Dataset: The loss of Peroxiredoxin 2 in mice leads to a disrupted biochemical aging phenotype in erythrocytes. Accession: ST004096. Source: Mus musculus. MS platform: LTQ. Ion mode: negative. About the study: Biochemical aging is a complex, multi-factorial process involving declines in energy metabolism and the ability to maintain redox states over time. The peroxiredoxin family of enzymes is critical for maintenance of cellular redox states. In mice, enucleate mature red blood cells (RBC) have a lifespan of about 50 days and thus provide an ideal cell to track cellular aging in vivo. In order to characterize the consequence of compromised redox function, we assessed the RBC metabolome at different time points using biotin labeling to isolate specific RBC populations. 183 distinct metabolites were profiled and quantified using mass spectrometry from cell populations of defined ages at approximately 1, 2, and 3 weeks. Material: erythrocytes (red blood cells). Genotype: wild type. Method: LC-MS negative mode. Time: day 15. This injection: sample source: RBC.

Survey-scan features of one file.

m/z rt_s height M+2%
146.1 38 2.8e4 -
302.8 39 3.0e4 -
195.8 39 7.6e4 -
462.5 39 5.5e4 -
193.8 39 5.4e4 -
515.3 39 4.9e4 -
460.4 39 4.7e4 -
464.4 39 4.0e4 -
197.8 39 3.7e4 -
513.3 39 3.1e4 -
141.0 39 2.7e4 -
329.9 39 2.0e4 -
181.9 39 1.9e4 -
409.5 39 1.9e4 -
355.6 39 1.7e4 -
99.2 40 1.9e5 -
461.7 40 2.9e4 -
328.9 40 1.8e4 -
215.0 40 6.6e4 -
394.5 40 4.1e4 -
199.0 40 2.5e4 -
201.0 40 2.5e4 -
155.0 40 2.2e4 -
109.0 40 2.2e4 -
111.0 40 2.2e4 -
287.0 40 2.0e4 -
119.1 41 1.3e5 -
633.2 41 6.4e4 -
202.8 41 5.4e4 -
219.0 41 5.0e4 -
671.0 41 4.9e4 -
252.6 41 3.5e4 -
505.9 41 3.3e4 -
655.2 41 3.2e4 -
482.7 41 3.0e4 -
584.7 41 2.9e4 -
587.9 41 2.8e4 -
324.7 41 2.7e4 -
506.8 41 2.5e4 -
522.5 41 2.5e4 -
517.7 41 2.5e4 -
414.7 41 2.3e4 -
613.2 41 2.3e4 -
642.4 41 2.2e4 -
368.7 41 2.1e4 -
585.7 41 2.1e4 -
224.9 41 2.1e4 -
478.5 41 2.1e4 -
543.8 41 2.1e4 -
320.8 41 2.0e4 -
684.3 41 2.0e4 -
526.5 41 1.9e4 -
595.2 41 1.9e4 -
665.7 41 1.9e4 -
697.8 41 1.8e4 -
539.8 41 1.8e4 -
502.6 41 1.8e4 -
204.9 41 1.7e4 -
636.3 41 1.7e4 -
481.6 41 1.7e4 -
446.5 41 1.7e4 -
524.8 41 1.6e4 -
228.8 41 1.9e5 -
305.1 41 1.6e5 -
125.1 41 1.0e5 -
366.5 41 8.1e4 -
266.8 41 7.8e4 -
250.8 41 7.1e4 -
434.6 41 5.8e4 -
260.8 41 5.6e4 -
334.7 41 5.1e4 -
456.6 41 4.6e4 -
618.4 41 4.3e4 -
388.7 41 4.3e4 -
466.4 41 4.3e4 -
127.1 41 4.1e4 -
534.7 41 4.0e4 -
312.6 41 3.7e4 -
372.6 41 3.7e4 -
412.6 41 3.6e4 -
556.4 41 3.5e4 -
508.4 41 3.4e4 -
640.3 41 3.4e4 -
404.7 41 3.4e4 -
532.7 41 3.3e4 -
510.7 41 3.0e4 -
566.2 41 3.0e4 -
529.9 41 2.9e4 -
602.6 41 2.8e4 -
442.6 41 2.7e4 -
663.7 41 2.7e4 -
549.7 41 2.7e4 -
272.9 41 2.7e4 -
452.6 41 2.6e4 -
445.7 41 2.6e4 -
511.7 41 2.5e4 -
677.0 41 2.5e4 -
484.6 41 2.5e4 -
356.6 41 2.4e4 -
518.6 41 2.4e4 -
504.5 41 2.4e4 -
256.8 41 2.4e4 -
408.5 41 2.4e4 -
562.5 41 2.3e4 -
693.4 41 2.3e4 -
582.6 41 2.3e4 -
649.2 41 2.3e4 -
512.5 41 2.3e4 -
606.3 41 2.3e4 -
487.5 41 2.3e4 -
443.7 41 2.3e4 -
608.4 41 2.2e4 -
403.8 41 2.2e4 -
476.6 41 2.2e4 -
449.8 41 2.2e4 -
682.7 41 2.2e4 -
477.7 41 2.2e4 -
620.3 41 2.1e4 -
475.7 41 2.1e4 -
639.4 41 2.1e4 -
246.9 41 2.1e4 -
416.8 41 2.1e4 -
474.7 41 2.1e4 -
660.6 41 2.1e4 -
635.4 41 2.1e4 -
424.6 41 2.1e4 -
340.6 41 2.0e4 -
546.5 41 1.9e4 -
551.2 41 1.9e4 -
514.6 41 1.9e4 -
496.6 41 1.9e4 -
498.6 41 1.9e4 -
629.7 41 1.8e4 -
547.5 41 1.8e4 -
646.5 41 1.8e4 -
288.9 41 1.8e4 -
673.4 41 1.8e4 -
406.7 41 1.8e4 -
638.4 41 1.8e4 -
615.3 41 1.8e4 -
497.7 41 1.7e4 -
490.6 41 1.7e4 -
423.6 41 1.7e4 -
352.8 41 1.6e4 -
430.8 41 1.6e4 -
574.6 41 1.6e4 -
605.4 41 1.6e4 -
622.5 41 1.6e4 -
647.5 41 1.6e4 -
703.5 41 1.6e4 -
145.0 41 5.0e5 -
161.0 41 2.7e5 9
244.8 41 1.9e5 -
135.0 41 1.3e5 19
328.6 41 8.1e4 -
450.6 41 6.9e4 -
212.8 41 6.5e4 -
129.1 41 5.6e4 -
173.1 41 4.9e4 -
472.7 41 4.1e4 -
434.1 41 3.4e4 -
426.0 41 3.3e4 -
488.6 41 3.1e4 -
588.5 41 3.0e4 -
449.1 41 2.9e4 -
550.3 41 2.8e4 -
494.8 41 2.7e4 -
384.6 41 2.7e4 -
666.4 41 2.7e4 -
671.7 41 2.7e4 -
179.0 41 2.6e4 -
548.7 41 2.6e4 -
382.6 41 2.6e4 -
677.2 41 2.6e4 -
533.9 41 2.5e4 -
189.1 41 2.5e4 -
360.6 41 2.5e4 -
458.6 41 2.4e4 -
603.6 41 2.4e4 -
653.1 41 2.3e4 -
650.0 41 2.3e4 -
455.8 41 2.3e4 -
678.3 41 2.3e4 -
282.8 41 2.2e4 -
429.7 41 2.0e4 -
448.1 41 2.0e4 -
600.7 41 2.0e4 -
531.8 41 2.0e4 -
537.6 41 2.0e4 -
590.4 41 2.0e4 -
428.7 41 1.9e4 -
536.4 41 1.9e4 -
874.4 41 1.9e4 -
530.7 41 1.9e4 -
598.7 41 1.9e4 -
558.3 41 1.9e4 -
685.9 41 1.9e4 -
665.0 41 1.8e4 -
568.6 41 1.8e4 -
595.9 41 1.8e4 -
648.4 41 1.8e4 -
627.4 41 1.8e4 -
221.0 41 1.8e4 -
637.6 41 1.8e4 -
680.5 41 1.7e4 -
586.7 41 1.7e4 -
646.0 41 1.7e4 -
718.6 41 1.7e4 -
625.0 41 1.7e4 -
696.9 41 1.7e4 -
734.2 41 1.6e4 -
515.9 41 1.6e4 -
453.7 42 4.9e4 -
469.6 42 3.4e4 -
575.4 42 3.3e4 -
564.8 42 2.5e4 -
823.4 42 2.5e4 -
681.6 42 2.5e4 -
594.1 42 2.2e4 -
743.8 42 2.2e4 -
470.7 42 2.2e4 -
577.8 42 2.1e4 -
555.4 42 2.1e4 -
607.8 42 2.1e4 -
538.2 42 2.1e4 -
839.7 42 2.0e4 -
591.9 42 2.0e4 -
385.7 42 1.9e4 -
495.6 42 1.9e4 -
754.7 42 1.8e4 -
735.4 42 1.8e4 -
570.6 42 1.8e4 -
711.4 42 1.7e4 -
684.7 42 1.7e4 -
551.9 42 1.7e4 -
761.9 42 1.7e4 -
521.7 42 1.6e4 -
587.4 42 1.6e4 -
150.9 42 2.4e5 -
222.1 42 6.2e4 -
276.1 42 4.8e4 -
231.1 42 4.7e4 -
106.4 42 4.4e4 -
369.8 42 4.4e4 -
291.9 42 4.0e4 -
516.7 42 3.2e4 -
124.1 42 3.1e4 -
561.5 42 2.7e4 -
229.8 42 2.5e4 -
667.7 42 2.4e4 -
254.1 42 2.4e4 -
183.1 42 2.1e4 -
797.0 42 2.1e4 -
710.3 42 2.0e4 -
692.5 42 1.9e4 -
739.1 42 1.9e4 -
736.7 42 1.9e4 -
752.1 42 1.9e4 -
691.4 42 1.9e4 -
629.2 42 1.8e4 -
313.8 42 1.8e4 -
712.5 42 1.8e4 -
837.5 42 1.8e4 -
560.0 42 1.7e4 -
122.2 42 1.7e4 -
674.8 42 1.7e4 -
581.0 42 1.6e4 -
559.1 42 1.6e4 -
581.6 42 1.6e4 -
149.1 42 1.6e4 -
186.1 43 1.1e6 3
185.2 43 2.6e5 -
232.0 43 2.4e5 -
270.0 43 1.7e5 -
285.9 43 1.1e5 -
373.0 43 9.9e4 14
269.2 43 6.3e4 -
411.1 43 5.9e4 -
395.1 43 5.4e4 -
372.2 43 4.0e4 -
353.9 43 4.0e4 -
268.0 43 4.0e4 -
616.5 43 3.4e4 -
184.2 43 3.2e4 -
719.7 43 2.9e4 -
437.5 43 2.8e4 -
224.1 43 2.8e4 -
433.0 43 2.5e4 -
659.7 43 2.4e4 -
784.5 43 2.2e4 -
371.1 43 2.1e4 -
230.0 43 2.1e4 -
478.9 43 2.0e4 -
413.1 43 2.0e4 -
491.6 43 1.9e4 -
591.5 43 1.8e4 -
737.3 43 1.8e4 -
780.6 43 1.7e4 -
246.0 43 1.6e4 -
726.4 43 1.6e4 -
507.6 43 1.6e4 -
763.9 43 1.6e4 -
847.8 43 1.6e4 -
252.0 43 3.1e4 -
597.0 43 2.7e4 -
553.7 43 2.6e4 -
493.8 43 2.2e4 -
701.3 43 2.0e4 -
578.2 43 1.9e4 -
167.1 43 1.8e4 -
225.8 43 1.8e4 -
291.0 43 1.8e4 -
709.4 43 1.7e4 -
727.4 43 1.6e4 -
567.4 43 1.6e4 -
391.7 43 4.0e4 -
407.7 43 3.0e4 -
579.0 43 2.7e4 -
556.9 43 2.6e4 -
701.9 43 2.2e4 -
571.6 43 2.2e4 -
594.7 43 2.0e4 -
658.9 43 1.9e4 -
809.8 43 1.8e4 -
555.9 43 1.6e4 -
617.0 43 1.6e4 -
307.9 44 5.1e4 -
350.5 44 3.8e4 -
105.2 45 1.9e4 -
306.1 46 2.2e5 -
328.1 46 4.5e4 -
344.1 46 2.8e4 -
355.1 46 4.1e4 11
173.2 46 2.7e4 -
130.1 46 2.1e4 -
346.1 47 3.4e4 -
354.2 47 1.9e4 -
228.0 49 5.2e4 -
113.1 50 2.4e4 -
288.1 53 4.0e4 3
127.1 60 2.7e4 -
151.1 67 3.8e5 5
196.9 67 1.7e4 -
455.0 71 3.0e4 11
135.1 73 2.5e4 -
168.0 77 7.9e4 -
661.9 79 9.0e5 6
122.3 82 1.6e4 -
218.1 84 3.6e4 -
133.2 84 8.5e5 -
178.9 84 3.8e4 -
194.8 85 2.4e4 -
107.0 86 1.2e5 -
224.1 86 1.8e4 -
138.1 91 6.9e4 -
121.1 98 4.1e4 -
122.4 104 2.1e4 -
435.0 107 7.4e4 8
435.0 113 4.0e4 9
240.1 113 3.8e4 5
172.2 114 5.6e5 1
217.9 114 2.4e4 -
345.0 114 1.6e4 -
171.2 115 3.3e4 -
208.2 129 1.9e6 1
417.1 129 2.3e5 5
253.9 129 7.9e4 -
625.9 129 4.0e4 14
625.1 129 3.6e4 -
207.2 129 1.2e5 -
416.1 129 5.5e4 -
359.1 132 2.3e4 4
122.9 159 7.3e4 -
171.2 165 1.9e4 -
178.1 166 1.7e4 -
213.0 172 6.1e4 -
274.9 172 3.6e4 -
234.0 174 2.1e4 -
261.7 174 1.8e4 -
245.9 174 1.7e4 8
198.1 174 2.5e6 -
200.1 174 7.6e5 1
396.8 174 1.6e5 -
398.8 174 8.8e4 20
259.7 174 5.8e4 -
243.8 174 5.6e4 -
226.1 185 2.0e4 -
106.5 187 1.9e4 -
486.7 188 4.1e4 -
242.0 188 4.3e5 -
244.0 188 3.7e5 1
484.6 188 2.5e4 -
488.7 188 1.9e4 -
122.4 206 1.8e4 -
143.2 219 3.9e4 -
106.5 228 2.3e4 -
281.2 229 4.2e4 -
317.6 232 2.2e4 -
150.1 237 2.0e4 -
314.8 242 2.7e4 -
